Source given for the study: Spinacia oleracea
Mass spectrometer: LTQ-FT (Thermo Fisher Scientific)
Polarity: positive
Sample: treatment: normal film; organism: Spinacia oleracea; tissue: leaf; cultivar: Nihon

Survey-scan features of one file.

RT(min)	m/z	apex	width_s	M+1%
46.83	599.411	1.1e4	27	42
46.86	592.503	1.1e4	61	-
46.89	552.845	1.2e4	13	-
46.92	236.184	2.1e4	9	-
46.92	394.893	9.7e3	13	-
46.95	308.001	2.1e4	13	-
46.95	599.411	1.3e4	31	-
46.95	483.273	1.1e4	47	31
46.95	551.353	1.1e4	109	-
46.98	753.553	2.2e4	63	-
46.98	614.259	1.6e4	11	-
46.98	691.038	1.5e4	11	-
46.98	502.579	9.4e3	34	-
46.98	394.884	8.8e3	7	-
47.04	541.616	7.7e3	38	-
47.07	591.500	2.8e4	63	-
47.07	614.274	1.6e4	22	-
47.07	754.557	1.2e4	50	-
47.07	394.897	1.0e4	17	-
47.07	425.274	9.3e3	17	-
47.11	915.607	1.3e4	67	63
47.11	921.401	1.0e4	37	-
47.11	460.711	1.0e4	18	-
47.14	552.849	1.3e4	17	-
47.14	789.774	1.3e4	29	-
47.14	502.592	1.0e4	44	-
47.14	378.030	7.9e3	53	-
47.17	338.342	8.9e3	7	-
47.17	425.264	7.7e3	35	-
47.20	308.001	2.5e4	9	-
47.20	309.998	2.5e4	82	14
47.20	236.184	2.4e4	29	-
47.20	617.421	2.2e4	44	41
47.20	635.432	2.2e4	22	43
47.20	469.355	1.6e4	44	28
47.23	614.283	1.8e4	25	-
47.23	552.861	1.5e4	9	-
47.23	394.901	1.2e4	25	-
47.23	460.715	1.1e4	16	-
47.23	425.277	1.0e4	16	-
47.26	691.065	2.0e4	20	-
47.26	789.787	1.5e4	18	-
47.26	552.856	1.3e4	16	-
47.26	502.598	1.2e4	22	-
47.29	583.416	1.5e4	14	36
47.32	541.283	1.9e4	69	-
47.32	579.285	8.2e3	26	36
47.38	614.266	1.3e4	29	-
47.38	921.387	7.6e3	18	-
47.41	552.822	8.4e3	11	-
47.47	308.001	2.2e4	20	-
47.47	350.117	1.8e4	51	-
47.47	541.283	1.7e4	31	-
47.47	1071.571	9.4e3	20	217
47.53	552.875	9.2e3	27	-
47.56	921.399	7.7e3	15	-
47.59	811.920	2.1e4	104	-
47.65	614.292	1.6e4	15	-
47.65	789.801	1.2e4	24	-
47.65	552.866	1.2e4	18	-
47.65	460.718	8.5e3	20	-
47.68	502.607	8.7e3	18	-
47.71	469.355	9.1e3	24	-
47.75	353.269	1.4e4	11	-
47.77	691.081	1.5e4	22	-
47.77	1105.710	8.9e3	20	-
47.81	1141.661	1.4e4	122	52
47.84	308.001	2.1e4	22	-
47.84	691.093	9.3e3	7	-
47.87	552.859	1.3e4	15	-
47.87	425.283	8.9e3	16	-
47.99	1105.655	9.1e3	11	-
48.02	614.272	1.8e4	33	-
48.02	552.841	1.7e4	7	-
48.02	394.890	1.3e4	15	-
48.02	460.703	1.2e4	9	-
48.02	425.266	1.2e4	7	-
48.02	368.566	9.1e3	15	-
48.05	309.998	2.3e4	24	-
48.05	691.054	1.6e4	36	-
48.05	368.571	8.1e3	15	-
48.11	541.283	1.5e4	42	-
48.14	789.782	2.3e4	24	-
48.14	502.599	1.3e4	18	-
48.14	394.896	1.1e4	53	-
48.14	921.406	1.1e4	42	-
48.14	460.715	1.1e4	24	-
48.14	425.275	1.1e4	29	-
48.14	292.726	8.4e3	13	-
48.17	308.001	2.5e4	9	-
48.17	831.575	2.4e4	42	-
48.17	1184.671	2.1e4	51	-
48.17	691.069	2.0e4	9	-
48.17	236.184	1.9e4	42	-
48.17	614.285	1.8e4	11	-
48.17	1122.541	1.8e4	40	59
48.17	789.792	1.6e4	11	-
48.17	552.858	1.6e4	11	-
48.17	921.419	1.1e4	13	-
48.17	1097.622	9.6e3	51	37
48.17	460.720	8.4e3	9	-
48.17	394.906	8.3e3	18	-
48.17	568.446	7.6e3	29	-
48.20	786.466	8.2e3	55	-
48.23	394.891	1.0e4	16	-
48.23	583.416	9.4e3	22	-
48.26	626.480	2.8e4	38	-
48.26	308.001	2.6e4	11	-
48.26	1124.538	1.8e4	37	60
48.26	729.496	1.7e4	33	-
48.26	789.770	1.4e4	20	-
48.26	502.590	1.0e4	35	-
48.26	921.390	9.1e3	16	-
48.26	195.154	9.1e3	18	34
48.26	460.707	8.9e3	33	-
48.26	425.267	8.8e3	33	-
48.26	792.565	8.6e3	25	-
48.29	812.609	3.0e4	121	25
48.29	1184.171	2.7e4	57	-
48.29	810.573	1.3e4	71	-
48.29	806.544	1.2e4	38	-
48.29	787.607	8.2e3	55	-
48.32	818.563	1.2e4	40	-
48.32	614.248	1.1e4	13	-
48.32	789.746	1.1e4	11	-
48.32	909.560	8.8e3	31	50
48.35	785.463	1.6e4	49	-
48.35	789.782	1.6e4	33	-
48.35	627.483	1.4e4	27	-
48.35	292.726	1.2e4	24	23
48.35	353.269	1.1e4	13	-
48.35	335.259	8.6e3	25	-
48.35	1072.874	8.2e3	27	85
48.35	1100.905	7.6e3	20	69
48.38	769.489	2.5e4	55	53
48.38	567.442	1.7e4	35	-
48.38	614.282	1.7e4	20	-
48.38	691.074	1.4e4	9	-
48.38	1122.892	1.4e4	22	74
48.38	1105.673	1.3e4	33	-
48.38	832.579	1.2e4	37	-
48.38	552.860	1.2e4	20	-
48.38	1382.077	1.1e4	53	-
48.38	394.902	8.8e3	22	-
48.38	405.300	8.2e3	79	-
48.41	817.560	2.2e4	44	-
48.41	1096.618	1.2e4	51	-
48.41	764.506	1.1e4	46	-
48.44	691.037	2.2e4	9	-
48.44	614.259	1.9e4	26	-
48.44	552.834	1.6e4	20	-
48.44	394.885	1.2e4	9	-
48.44	460.698	1.2e4	20	-
48.44	425.260	1.2e4	7	-
48.44	502.578	1.2e4	20	-
48.44	368.559	8.9e3	17	-
48.47	308.001	2.5e4	45	-
48.47	1183.668	1.9e4	57	-
48.47	1041.784	8.3e3	44	93
48.47	502.595	8.1e3	27	-
48.47	730.499	7.6e3	37	-
48.50	1382.024	1.0e4	18	-
48.50	311.995	9.1e3	57	-
48.53	394.899	9.2e3	17	-
48.57	789.743	1.3e4	9	-
48.57	552.824	1.2e4	13	-
48.57	1185.173	8.9e3	35	-
48.57	460.689	8.3e3	24	-
48.57	425.255	7.9e3	11	-
48.63	236.184	1.8e4	7	-
48.69	614.270	1.5e4	15	-
48.69	552.845	1.2e4	17	-
48.69	425.269	8.2e3	15	-
48.72	460.706	8.4e3	26	-
48.75	691.026	1.5e4	15	-
48.75	541.283	1.4e4	24	-
48.75	552.823	1.1e4	15	-
48.81	502.595	8.9e3	13	-
48.81	394.898	8.7e3	9	-
48.81	460.711	8.1e3	13	-
48.87	691.086	1.1e4	15	-
48.87	552.873	1.1e4	11	-
48.87	394.911	8.4e3	7	-
48.87	502.613	7.8e3	9	-
49.03	614.256	1.3e4	17	-
49.03	552.835	1.3e4	31	-
49.03	502.576	9.2e3	17	-
49.07	541.282	1.5e4	25	-
49.07	497.344	1.4e4	51	-
49.10	522.357	1.7e4	52	-
49.13	1105.637	1.0e4	15	-
49.13	394.884	9.4e3	15	-
49.13	460.694	9.3e3	12	-
49.13	425.258	8.7e3	15	-
49.16	614.266	1.4e4	43	-
49.19	394.888	7.6e3	19	-
49.23	350.117	1.7e4	74	-
49.26	502.589	8.9e3	31	-
49.26	394.891	8.7e3	35	-
49.29	236.184	1.8e4	14	-
